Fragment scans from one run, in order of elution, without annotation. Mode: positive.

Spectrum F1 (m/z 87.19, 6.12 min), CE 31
  [55.07, 100]
  [57.16, 11]
  [69.09, 55]

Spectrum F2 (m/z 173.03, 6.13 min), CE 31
  [141.02, 100]

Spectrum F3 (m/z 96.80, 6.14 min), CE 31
  [55.30, 54]
  [69.12, 15]
  [69.83, 53]
  [79.15, 100]

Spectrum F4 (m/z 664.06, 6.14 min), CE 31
  [551.23, 26]
  [552.12, 5]
  [591.12, 5]
  [607.23, 100]
  [608.22, 13]
  [620.04, 5]
  [630.72, 13]
  [631.62, 12]
  [632.61, 5]
  [633.64, 5]
  [644.87, 5]
  [645.68, 13]
  [646.83, 9]
  [664.38, 5]

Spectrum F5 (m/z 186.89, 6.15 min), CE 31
  [111.16, 11]
  [123.16, 12]
  [129.13, 13]
  [140.10, 11]
  [141.02, 11]
  [142.21, 13]
  [143.11, 19]
  [151.15, 10]
  [153.97, 16]
  [155.02, 100]
  [159.02, 18]
  [168.23, 28]
  [169.08, 67]
  [170.07, 23]

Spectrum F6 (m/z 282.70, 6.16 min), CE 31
  [153.02, 88]
  [176.93, 16]
  [223.09, 18]
  [236.20, 19]
  [237.00, 40]
  [238.02, 12]
  [238.99, 22]
  [247.09, 15]
  [249.89, 46]
  [250.98, 76]
  [252.94, 20]
  [264.27, 26]
  [265.08, 100]
  [267.15, 14]

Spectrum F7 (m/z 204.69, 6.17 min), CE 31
  [158.01, 6]
  [158.98, 3]
  [160.28, 13]
  [160.98, 100]
  [162.01, 4]
  [169.08, 5]
  [170.06, 10]
  [172.05, 13]
  [173.09, 4]
  [176.31, 4]
  [177.04, 5]
  [178.96, 28]
  [186.09, 32]
  [187.05, 41]

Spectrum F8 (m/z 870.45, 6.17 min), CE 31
  [317.37, 4]
  [523.52, 2]
  [571.50, 7]
  [573.55, 26]
  [575.54, 31]
  [597.55, 37]
  [599.45, 12]
  [835.59, 14]
  [853.57, 100]

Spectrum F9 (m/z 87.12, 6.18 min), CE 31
  [55.15, 100]
  [57.16, 9]
  [69.09, 56]

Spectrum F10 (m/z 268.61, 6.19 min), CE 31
  [209.17, 18]
  [222.09, 24]
  [223.03, 100]
  [224.02, 27]
  [224.91, 89]
  [225.94, 26]
  [235.97, 79]
  [237.09, 88]
  [239.11, 25]
  [241.04, 31]
  [250.00, 39]
  [251.17, 95]
  [252.21, 20]
  [254.83, 19]

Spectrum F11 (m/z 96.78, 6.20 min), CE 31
  [55.07, 100]
  [69.24, 50]
  [79.05, 58]

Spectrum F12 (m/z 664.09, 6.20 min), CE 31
  [551.33, 29]
  [552.25, 6]
  [599.85, 6]
  [604.00, 8]
  [607.26, 100]
  [608.24, 17]
  [616.83, 6]
  [618.02, 6]
  [630.41, 7]
  [631.47, 13]
  [635.09, 7]
  [644.66, 8]
  [645.53, 17]
  [646.62, 9]

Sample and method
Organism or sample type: Rattus norvegicus
Acquired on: Thermo Q Exactive Orbitrap
Run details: method: positive mode, reversed phase C18-PFP; material: brain tissue; chromatography: Reversed phase; ACE Excel 2 C18-PFP (100 x 2.1mm, 2um)
Dataset: Cocaine administration and withdrawal
